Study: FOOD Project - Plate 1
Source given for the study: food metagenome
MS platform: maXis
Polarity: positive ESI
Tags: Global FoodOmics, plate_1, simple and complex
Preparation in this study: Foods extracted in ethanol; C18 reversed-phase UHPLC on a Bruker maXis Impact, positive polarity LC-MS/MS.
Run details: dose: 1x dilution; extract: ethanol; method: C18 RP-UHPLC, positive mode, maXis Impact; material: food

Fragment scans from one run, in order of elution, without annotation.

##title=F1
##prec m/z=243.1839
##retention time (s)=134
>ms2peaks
81.0701,147
84.0813,147
85.0653,92
99.0441,101
102.0911,999
123.1161,359
124.1208,61
128.1066,68
145.0506,703
202.1089,768

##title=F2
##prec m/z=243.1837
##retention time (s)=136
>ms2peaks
81.0702,175
84.0813,200
85.0644,102
95.0861,98
102.0909,999
123.1172,368
128.1077,103
145.0499,811
202.1078,892
203.1129,125

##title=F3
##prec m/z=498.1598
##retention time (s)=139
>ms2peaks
347.0937,225
498.1587,999

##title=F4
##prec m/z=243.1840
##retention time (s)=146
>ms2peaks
81.0701,177
84.0811,167
95.0851,48
101.0237,20
102.0917,999
103.0945,49
123.1171,367
124.1212,26
128.1074,114
184.1701,34

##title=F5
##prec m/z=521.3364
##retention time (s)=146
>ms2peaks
102.0913,247
103.0952,23
123.1166,24
128.1081,21
184.1707,36
302.1965,112
485.3596,999
486.3622,331
487.3669,42

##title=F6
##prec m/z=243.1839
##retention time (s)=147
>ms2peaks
81.0702,160
84.0808,149
85.0652,23
95.0853,45
102.0914,999
103.0944,39
123.1173,339
124.1210,37
128.1077,97
184.1711,24

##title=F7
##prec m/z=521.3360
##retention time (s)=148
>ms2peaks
102.0921,248
123.1190,47
128.1066,46
184.1712,73
302.1966,163
303.2118,29
485.3599,999
486.3638,318
487.3667,52

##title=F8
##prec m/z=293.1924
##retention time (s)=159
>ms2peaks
81.0695,80
84.0814,60
102.0921,92
123.1162,150
143.0926,87
145.0497,616
162.0770,74
202.1078,999
203.1108,149
228.1247,72

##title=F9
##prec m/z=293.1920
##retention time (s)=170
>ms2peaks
81.0702,143
84.0810,107
102.0915,618
123.1171,398
128.1064,82
145.0498,646
162.1025,82
193.1398,97
202.1081,999
203.1104,118

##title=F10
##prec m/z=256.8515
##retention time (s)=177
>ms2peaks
81.0704,260
84.0816,237
102.0915,999
103.0934,74
123.1168,380
128.1066,78
145.0496,385
149.0121,67
167.0236,68
202.1075,368

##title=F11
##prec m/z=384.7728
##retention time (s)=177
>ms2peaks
84.0818,91
102.0914,999
103.0963,58
123.1166,233
128.1088,93
145.0511,75
202.1088,306
284.1857,137
302.1996,84
384.7735,112

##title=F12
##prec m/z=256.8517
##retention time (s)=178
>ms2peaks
81.0700,286
84.0813,175
102.0915,999
103.0949,71
123.1173,321
128.1072,119
131.0022,112
145.0502,484
149.0121,145
202.1081,271

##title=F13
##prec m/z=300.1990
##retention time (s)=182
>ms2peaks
99.0439,243
115.0389,251
123.1168,367
143.0947,755
145.0497,610
159.0658,554
202.1079,849
216.1235,999
227.1408,201
245.1503,503

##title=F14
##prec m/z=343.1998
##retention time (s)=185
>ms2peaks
81.0699,66
99.0446,66
102.0915,75
123.1170,219
145.0498,568
146.0535,45
162.0766,55
202.1078,999
203.1101,103
228.1236,49

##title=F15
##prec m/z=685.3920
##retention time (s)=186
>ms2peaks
123.1179,71
145.0501,72
202.1078,999
203.1090,65
228.1280,70
284.1851,68
285.1837,41
402.2136,118
485.2835,120
685.3926,735

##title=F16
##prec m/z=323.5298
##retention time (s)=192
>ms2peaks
81.0706,104
84.0811,41
99.0443,76
102.0911,87
123.1163,236
124.1205,41
145.0500,533
202.1077,999
203.1112,114
228.1238,54

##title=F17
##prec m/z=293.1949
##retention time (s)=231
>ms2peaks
72.0819,285
175.0661,84
189.0787,75
202.1267,63
207.0908,118
212.0967,256
230.1077,839
231.1115,125
248.1178,999
257.1171,182

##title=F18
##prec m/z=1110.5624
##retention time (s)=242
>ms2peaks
333.0642,16
429.2155,16
446.2426,17
458.2874,15
557.2753,10
644.3121,10
1110.5667,999

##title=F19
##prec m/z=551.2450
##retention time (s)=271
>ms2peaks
219.0171,447
237.0271,499
253.1952,701
261.0276,219
279.0392,999
326.1387,678
368.1666,467
397.1903,525
397.6919,320
551.2441,222

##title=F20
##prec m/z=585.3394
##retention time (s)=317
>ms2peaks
123.1171,159
159.0639,84
176.0939,49
202.1080,150
216.1241,999
217.1284,99
324.2207,84
371.2200,252
372.2250,113
585.3423,387

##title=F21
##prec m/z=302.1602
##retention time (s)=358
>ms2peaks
88.0758,473
102.0913,280
106.0878,999
284.2975,867

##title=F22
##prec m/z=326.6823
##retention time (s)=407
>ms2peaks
104.1078,269
131.0025,183
149.0137,219
154.9444,127
167.0224,117
184.0743,999
190.9668,145
228.9794,217
240.1014,117
310.3159,211

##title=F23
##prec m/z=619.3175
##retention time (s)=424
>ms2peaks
393.9758,95
413.9814,54
415.9758,56
455.9925,82
475.9959,105
477.9945,191
540.0115,488
541.0113,49
558.0237,206
619.3166,999

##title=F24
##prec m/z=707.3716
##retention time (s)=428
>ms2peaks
184.0774,22
543.3519,19
587.4169,19
607.4411,19
705.4105,184
707.3698,999

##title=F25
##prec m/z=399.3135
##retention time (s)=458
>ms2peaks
324.3292,500
325.3376,87
379.3187,38
399.3111,999

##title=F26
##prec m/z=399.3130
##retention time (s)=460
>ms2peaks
135.0045,68
324.3296,528
325.3346,133
379.3180,48
397.4242,58
399.3136,999

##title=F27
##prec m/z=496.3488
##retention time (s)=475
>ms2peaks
104.1109,63
125.0028,72
184.0760,442
185.0846,47
494.5737,999

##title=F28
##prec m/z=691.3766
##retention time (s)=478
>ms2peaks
184.0785,55
590.4528,27
691.3775,999

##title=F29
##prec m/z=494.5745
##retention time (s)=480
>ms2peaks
104.1072,75
184.0771,399
494.5749,999

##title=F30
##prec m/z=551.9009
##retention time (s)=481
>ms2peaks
117.0934,198
170.1574,999
255.1619,224
389.2562,487
447.3073,263
505.3458,247

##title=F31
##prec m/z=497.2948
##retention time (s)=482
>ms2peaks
104.1071,59
184.0758,576
494.5757,936
495.3195,69
495.5809,504
497.2949,999

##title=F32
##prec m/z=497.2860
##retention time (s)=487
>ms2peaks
89.0624,38
133.0867,92
177.1135,27
184.0769,137
283.1780,37
441.2249,230
442.2244,65
494.5746,330
495.5780,197
497.2868,999

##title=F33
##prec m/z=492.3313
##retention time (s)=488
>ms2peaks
251.0505,260
252.0535,45
307.1145,651
308.1181,145
363.1780,999
364.1811,270
419.2417,277
420.2454,80
441.2188,46
475.3092,49

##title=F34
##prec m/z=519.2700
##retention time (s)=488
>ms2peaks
104.1085,27
184.0762,64
251.0510,99
307.1145,154
308.1147,32
363.1776,246
364.1799,92
419.2441,52
420.2484,28
519.2699,999

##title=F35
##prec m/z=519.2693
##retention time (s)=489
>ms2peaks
104.1102,16
184.0760,75
251.0508,112
307.1142,138
308.1169,20
363.1763,170
364.1804,67
419.2455,43
475.3033,19
519.2681,999

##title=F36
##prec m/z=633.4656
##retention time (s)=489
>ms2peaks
353.2371,22
354.2392,17
519.2715,107
520.2742,25
567.2863,37
568.2674,16
585.2950,19
586.2910,16
633.4651,999

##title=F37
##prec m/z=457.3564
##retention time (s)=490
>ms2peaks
337.2084,58
457.3582,999

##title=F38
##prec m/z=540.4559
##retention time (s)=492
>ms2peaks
85.1032,33
89.0616,164
133.0882,108
177.1171,65
197.2269,33
441.2234,172
497.2873,999
498.2905,370
499.2930,51
523.4252,35

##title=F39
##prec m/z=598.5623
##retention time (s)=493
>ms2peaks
200.1682,562
201.1710,52
271.2437,17
379.2850,22
382.3722,73
456.4513,19
567.2836,38
568.2982,16
598.5609,999

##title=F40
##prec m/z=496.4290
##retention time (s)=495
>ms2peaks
184.0766,114
185.0803,25
363.1798,29
364.1817,85
365.1844,27
441.2263,136
442.2277,50
494.5739,999

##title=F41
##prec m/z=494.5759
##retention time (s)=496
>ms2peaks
135.0061,35
184.0737,98
242.2870,35
251.0513,85
307.1160,145
363.1827,160
364.1843,80
441.2234,44
494.5727,999

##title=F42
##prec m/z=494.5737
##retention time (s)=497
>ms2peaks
184.0755,57
242.2965,29
251.0510,91
307.1159,135
363.1778,171
364.1809,28
441.2198,51
494.5729,999

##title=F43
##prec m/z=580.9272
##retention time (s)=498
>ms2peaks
89.0639,207
117.0938,374
133.0876,261
177.1163,241
309.2860,999
313.2084,209
389.2497,259
447.3055,201
520.2751,225
563.3915,233

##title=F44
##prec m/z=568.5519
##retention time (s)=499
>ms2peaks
133.0902,46
170.1574,726
171.1606,89
177.1163,39
184.1711,53
282.2844,53
300.2955,70
382.3789,67
551.5350,45
568.5516,999

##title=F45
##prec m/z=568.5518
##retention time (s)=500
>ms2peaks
113.0991,26
170.1572,735
171.1602,76
184.1740,23
282.2838,39
300.2943,48
382.3724,53
550.5364,22
551.5203,18
568.5511,999

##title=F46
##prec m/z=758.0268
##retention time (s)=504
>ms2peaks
89.0613,78
133.0879,132
144.0794,63
166.0941,22
177.1153,65
184.0767,999
185.0801,47
188.1084,30
221.1442,30
283.2663,23

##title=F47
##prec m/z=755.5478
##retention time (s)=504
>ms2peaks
89.0620,107
133.0897,125
144.0805,81
166.0910,56
177.1160,129
184.0769,999
188.1056,37
221.1431,35
283.2685,32
333.1943,38

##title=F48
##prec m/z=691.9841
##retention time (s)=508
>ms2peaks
89.0619,482
133.0884,999
144.0813,281
166.0933,435
177.1162,556
188.1047,132
221.1431,178
333.1946,185
377.2240,177
657.3772,93

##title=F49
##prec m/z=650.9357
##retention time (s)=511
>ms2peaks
89.0627,99
133.0892,165
144.0808,112
166.0912,72
177.1147,101
188.1066,47
377.2178,59
647.4811,85
648.5023,51
650.9368,999

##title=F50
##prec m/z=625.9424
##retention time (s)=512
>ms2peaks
89.0618,55
133.0884,124
177.1142,48
477.0071,38
478.9987,43
540.0153,69
541.0211,92
622.0417,254
623.0425,999
624.0463,215

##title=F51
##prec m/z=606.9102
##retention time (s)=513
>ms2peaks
89.0617,106
133.0877,95
144.0798,85
166.0945,60
177.1170,102
188.1113,38
221.1435,30
377.2238,37
421.2444,33
606.9091,999

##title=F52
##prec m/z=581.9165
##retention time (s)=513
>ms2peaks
89.0617,636
133.0886,999
144.0797,404
166.0937,349
177.1160,670
188.1062,239
221.1420,225
333.1920,196
377.2215,288
421.2472,169

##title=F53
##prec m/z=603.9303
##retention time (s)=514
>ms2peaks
89.0615,791
133.0879,999
166.0934,269
177.1156,706
333.1965,263
377.2242,284

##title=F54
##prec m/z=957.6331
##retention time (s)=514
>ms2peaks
261.2261,325
335.2644,764
336.2684,166
337.2796,999
338.2835,216
339.2928,95
597.4986,203
598.5032,107
615.5097,801
616.5125,338

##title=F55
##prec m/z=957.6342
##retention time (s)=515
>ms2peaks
261.2260,363
335.2649,804
336.2676,188
337.2801,999
338.2831,226
597.4984,260
598.5019,109
615.5095,810
616.5148,360
617.5168,84

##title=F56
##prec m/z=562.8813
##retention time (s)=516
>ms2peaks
89.0621,75
133.0900,120
144.0797,48
177.1160,95
333.1939,45
377.2216,35
515.3763,26
562.8826,999

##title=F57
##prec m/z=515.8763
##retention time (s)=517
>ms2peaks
87.0469,161
89.0623,999
133.0877,938
144.0804,349
149.0616,137
166.0941,317
177.1146,672
221.1410,323
248.1349,139
377.2238,369

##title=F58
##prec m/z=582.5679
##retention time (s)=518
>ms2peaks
127.1159,12
184.1731,579
185.1765,76
382.3762,51
439.4367,21
456.4502,18
564.5568,16
565.5453,22
580.5542,24
582.5687,999

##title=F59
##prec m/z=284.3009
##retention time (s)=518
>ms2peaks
88.0785,113
102.0929,59
121.1037,28
130.1231,38
284.2996,999

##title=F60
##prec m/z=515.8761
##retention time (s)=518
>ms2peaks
89.0613,254
133.0899,999
144.0837,231
177.1139,288
221.1428,390
333.1886,226
377.2231,350

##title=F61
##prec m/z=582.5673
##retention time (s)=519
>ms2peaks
127.1163,14
182.1565,12
184.1730,576
185.1771,101
255.2466,23
382.3752,59
456.4624,19
564.5562,14
565.5422,24
582.5675,999

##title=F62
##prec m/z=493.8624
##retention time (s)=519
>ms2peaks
89.0600,495
133.0892,999
144.0814,284
165.0953,241
166.0936,273
177.1160,522
221.1434,290
333.1983,241
377.2153,263
419.2347,284

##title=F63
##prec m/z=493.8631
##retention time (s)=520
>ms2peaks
71.0878,293
89.0623,538
133.0882,999
184.0789,313
270.3134,363
377.2255,330

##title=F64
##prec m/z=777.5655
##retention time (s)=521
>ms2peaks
184.0766,568
261.2267,97
335.2655,83
337.2793,96
597.4991,66
599.5131,114
615.5104,999
616.5125,421
617.5165,78
633.5930,58

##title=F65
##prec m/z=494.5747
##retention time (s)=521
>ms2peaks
184.0728,14
270.3231,13
306.1323,25
362.1934,36
363.1974,20
418.2629,13
419.2626,15
494.5761,999

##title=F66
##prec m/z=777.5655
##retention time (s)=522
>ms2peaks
184.0773,874
261.2300,49
335.2639,90
337.2799,114
597.4962,80
599.5097,148
615.5095,999
616.5131,393
617.5191,121
777.5715,64

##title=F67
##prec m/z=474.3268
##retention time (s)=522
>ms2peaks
250.0676,125
306.1314,411
307.1344,95
362.1117,55
362.1979,999
363.1932,207
397.3347,66
418.2600,200
419.2586,97
474.3203,162

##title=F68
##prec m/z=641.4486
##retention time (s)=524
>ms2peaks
175.1369,32
303.1471,999
304.1511,124
313.2038,40
371.2464,36
389.2610,60
447.2938,38
505.3374,60
563.3884,70
641.4471,996

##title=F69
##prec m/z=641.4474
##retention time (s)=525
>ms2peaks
117.0946,44
303.1488,97
389.2591,86
447.3004,84
505.3409,61
563.3831,44
597.4234,86
598.4226,47
621.4385,45
641.4487,999

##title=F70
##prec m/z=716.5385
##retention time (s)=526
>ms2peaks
184.0770,261
282.2869,57
306.2869,227
313.2821,85
575.5132,999
576.5212,456
577.5248,118
597.4246,281
598.4365,122
714.7834,73

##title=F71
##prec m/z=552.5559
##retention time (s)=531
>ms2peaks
170.1580,706
184.1737,211
366.3813,64
550.5477,49
550.6387,177
552.5586,999

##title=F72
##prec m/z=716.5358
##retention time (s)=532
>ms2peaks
184.0780,217
239.2391,55
263.2438,41
282.2870,43
306.2845,154
307.2903,41
313.2787,37
575.5156,999
576.5198,431
577.5222,130

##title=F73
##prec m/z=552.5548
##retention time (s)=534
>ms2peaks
170.1573,599
171.1604,55
184.1728,54
241.2360,23
366.3812,56
423.4433,25
440.4639,23
550.5561,24
550.6418,86
552.5562,999

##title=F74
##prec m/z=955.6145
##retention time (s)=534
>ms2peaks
262.2317,20
277.2260,28
313.2802,35
314.2834,30
335.2658,24
337.2784,24
592.5089,22
613.4947,35
699.3731,23
955.6154,999

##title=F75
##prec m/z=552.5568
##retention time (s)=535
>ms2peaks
170.1583,682
171.1618,104
184.1739,47
241.2332,34
366.3795,44
441.4653,22
534.5477,35
535.5407,35
550.6381,158
552.5563,999

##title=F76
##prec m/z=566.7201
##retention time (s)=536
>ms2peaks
89.0605,382
133.0886,866
144.0800,278
166.0937,313
177.1163,511
188.1061,258
282.2863,999
283.2917,209
300.2964,979
564.5564,288

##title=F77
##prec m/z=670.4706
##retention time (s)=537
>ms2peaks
117.0927,67
175.1368,62
233.1780,37
331.2137,39
389.2628,51
447.3029,80
505.3472,51
563.3872,50
667.4727,37
670.4709,999

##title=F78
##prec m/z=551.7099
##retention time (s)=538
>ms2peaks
89.0626,253
133.0884,295
144.0803,119
166.0933,96
170.1577,999
171.1608,105
177.1169,220
184.1740,87
366.3804,78
421.2514,116

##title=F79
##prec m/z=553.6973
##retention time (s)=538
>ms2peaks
89.0620,106
133.0885,177
144.0789,95
170.1567,999
171.1584,108
177.1163,120
366.3857,89
421.2463,102
550.6443,146
553.6974,754

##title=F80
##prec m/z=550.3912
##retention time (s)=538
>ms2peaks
89.0623,240
133.0877,389
144.0800,260
166.0920,136
170.1584,999
171.1592,136
177.1150,166
333.1937,147
366.3834,123
377.2221,154

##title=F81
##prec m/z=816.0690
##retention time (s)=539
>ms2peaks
89.0617,74
133.0877,119
166.0934,58
177.1161,82
184.0773,999
185.0806,109
208.0030,53
629.5627,76
631.5820,66
813.6346,61

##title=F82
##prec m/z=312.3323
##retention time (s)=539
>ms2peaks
71.0513,11
88.0774,143
242.2925,13
310.3149,39
312.3329,999

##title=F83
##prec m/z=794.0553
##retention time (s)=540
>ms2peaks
89.0622,152
133.0892,232
144.0807,81
177.1157,115
184.0767,999
185.0796,107
605.5609,308
606.5651,201
607.5659,60
794.0538,59

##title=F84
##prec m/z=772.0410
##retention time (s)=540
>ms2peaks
89.0612,196
133.0886,416
144.0796,137
166.0928,113
177.1164,234
184.0769,999
188.1075,85
195.0071,132
210.1199,71
772.0393,99

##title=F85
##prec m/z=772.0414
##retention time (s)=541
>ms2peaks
89.0607,78
133.0897,176
144.0803,83
166.0939,51
177.1151,133
184.0772,999
185.0787,46
188.1063,34
195.0070,121
769.5115,44

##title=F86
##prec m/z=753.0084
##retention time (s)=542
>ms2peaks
89.0619,75
133.0883,126
144.0798,110
166.0938,65
177.1152,82
184.0771,92
261.2263,72
313.2810,101
335.2631,71
753.0067,999

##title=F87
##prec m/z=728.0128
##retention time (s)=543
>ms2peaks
89.0616,511
133.0884,999
144.0800,387
166.0942,294
177.1156,523
184.0757,149
188.1071,185
221.1424,178
377.2205,164
573.4966,135

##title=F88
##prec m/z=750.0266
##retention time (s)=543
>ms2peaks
89.0624,109
133.0884,242
177.1165,194
184.0765,999
185.0789,149
313.2768,165
573.4982,156
575.5167,167
605.5608,288
606.5648,240

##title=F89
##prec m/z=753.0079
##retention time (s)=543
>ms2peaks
89.0610,116
144.0802,159
166.0941,107
184.0779,878
261.2272,113
313.2798,271
335.2602,217
577.5308,133
578.5353,114
753.0120,999

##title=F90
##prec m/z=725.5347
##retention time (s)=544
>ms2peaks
89.0624,383
117.0940,109
133.0883,999
144.0802,327
146.0944,90
166.0942,374
177.1156,642
188.1077,190
221.1417,119
377.2181,165

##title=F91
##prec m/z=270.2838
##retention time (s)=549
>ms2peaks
70.0699,73
83.0861,53
84.0817,77
252.2753,156
270.2839,999

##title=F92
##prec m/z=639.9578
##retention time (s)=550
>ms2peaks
89.0620,587
97.1034,155
117.0932,166
133.0877,999
144.0807,443
166.0934,428
177.1174,431
188.1069,209
333.1935,260
377.2209,242

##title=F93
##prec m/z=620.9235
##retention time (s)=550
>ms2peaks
89.0613,84
133.0878,103
144.0789,78
166.0937,61
177.1151,77
393.9779,47
477.9970,91
540.0137,258
558.0248,74
620.9232,999

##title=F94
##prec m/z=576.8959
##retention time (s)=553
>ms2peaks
89.0602,86
133.0884,89
144.0785,62
166.0916,47
177.1147,66
188.1073,26
333.1944,34
377.2213,32
569.3239,27
576.8959,999

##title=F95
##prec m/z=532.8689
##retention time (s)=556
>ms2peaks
89.0605,87
133.0884,132
144.0790,68
166.0939,37
177.1134,101
333.1953,34
421.2491,34
481.2725,39
525.2969,66
532.8686,999

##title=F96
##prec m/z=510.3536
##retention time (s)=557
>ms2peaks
89.0613,91
133.0885,72
135.0036,37
144.0799,78
177.1123,68
481.2637,40
508.5883,142
510.3550,999

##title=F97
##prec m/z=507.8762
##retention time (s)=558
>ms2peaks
89.0602,999
133.0916,983
177.1154,826
381.3353,427
505.3321,524

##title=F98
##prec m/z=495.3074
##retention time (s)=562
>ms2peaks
184.0757,6
242.2878,11
270.3212,8
362.2027,5
363.2096,12
419.2669,7
495.3075,999

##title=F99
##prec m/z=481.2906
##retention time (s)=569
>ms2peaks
222.1141,40
481.2905,999

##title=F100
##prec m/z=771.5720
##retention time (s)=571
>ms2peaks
184.0754,999
195.0050,70
261.2231,156
313.2787,442
314.2799,97
335.2621,403
336.2667,95
353.2726,57
573.4971,130
591.5078,97

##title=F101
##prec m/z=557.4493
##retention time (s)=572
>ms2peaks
557.4481,999

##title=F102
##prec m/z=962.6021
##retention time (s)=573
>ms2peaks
243.2145,21
261.2231,33
263.2355,20
335.2624,30
337.2760,27
681.3575,35
682.3572,32
683.3666,39
684.3653,30
962.6017,999

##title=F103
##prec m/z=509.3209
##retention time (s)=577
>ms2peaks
135.0043,70
184.8885,50
509.3224,999

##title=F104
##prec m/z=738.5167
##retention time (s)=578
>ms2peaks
135.1181,42
184.0770,136
262.2578,96
263.2423,56
304.2671,51
306.2813,76
337.2776,40
597.4967,999
598.4988,494
599.5027,78

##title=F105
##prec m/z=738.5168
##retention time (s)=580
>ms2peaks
95.0862,36
121.1027,48
135.1179,38
263.2416,70
304.2672,39
306.2854,47
337.2755,46
597.4964,999
598.4989,488
599.5025,105

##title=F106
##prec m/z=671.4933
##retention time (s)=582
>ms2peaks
115.0777,69
319.2307,56
575.5153,73
669.4828,381
671.4979,999

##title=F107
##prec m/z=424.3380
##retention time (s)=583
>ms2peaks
81.0708,73
137.0970,61
164.0854,254
165.0934,999
166.0960,105
177.0969,59
191.1100,58
203.1091,127
205.1245,155
424.3384,81

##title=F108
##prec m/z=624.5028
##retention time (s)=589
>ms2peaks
393.9758,27
476.0003,24
477.9951,46
540.0138,101
558.0239,39
622.0372,999
624.5049,23

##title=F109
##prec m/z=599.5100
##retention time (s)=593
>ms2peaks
135.1185,40
306.2806,136
307.2929,31
319.2266,999
320.2345,201
321.2421,39
543.4796,31
596.4427,43
597.4521,105
599.5029,241

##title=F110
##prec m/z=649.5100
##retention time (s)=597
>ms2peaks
177.0596,62
178.0603,39
264.2693,46
335.2253,98
337.2392,106
391.2509,52
393.2700,47
646.4711,48
647.4956,999
649.5084,704

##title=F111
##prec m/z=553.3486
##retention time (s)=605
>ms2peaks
364.1805,36
441.2244,165
442.2258,26
497.2144,64
497.2861,999
498.2896,352
499.2917,82
515.2971,26
550.6357,184
551.6365,68

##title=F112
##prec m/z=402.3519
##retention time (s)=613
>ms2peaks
136.0534,353
137.0606,999
138.0673,444
149.0972,77
150.0707,196
163.0770,135
177.0923,885
178.0974,101
191.1092,69
402.3524,599

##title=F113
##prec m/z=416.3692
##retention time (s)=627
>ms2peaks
122.0738,30
123.0820,35
150.0694,254
151.0773,999
152.0828,145
177.0937,55
191.1092,211
192.1131,31
416.3690,279

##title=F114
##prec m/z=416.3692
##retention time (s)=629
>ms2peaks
122.0728,38
123.0813,40
150.0694,202
151.0770,999
152.0820,154
164.0843,34
177.0928,55
191.1087,198
192.1131,29
416.3697,204

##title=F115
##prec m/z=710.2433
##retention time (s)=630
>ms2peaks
115.0746,94
117.0911,106
157.1264,80
409.2753,107
439.2806,91
449.2772,82
467.3185,83
468.3109,100
525.3571,113
710.2412,999

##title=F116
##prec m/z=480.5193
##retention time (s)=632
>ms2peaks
228.2380,46
256.2642,57
284.3000,37
480.5188,999

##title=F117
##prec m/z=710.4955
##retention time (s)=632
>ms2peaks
117.0911,111
175.1363,95
380.2500,92
409.2711,145
467.3220,125
525.3652,115
583.3972,80
584.3915,85
613.4109,100
710.4922,999

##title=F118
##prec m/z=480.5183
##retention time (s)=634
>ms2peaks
256.2657,106
480.5210,999
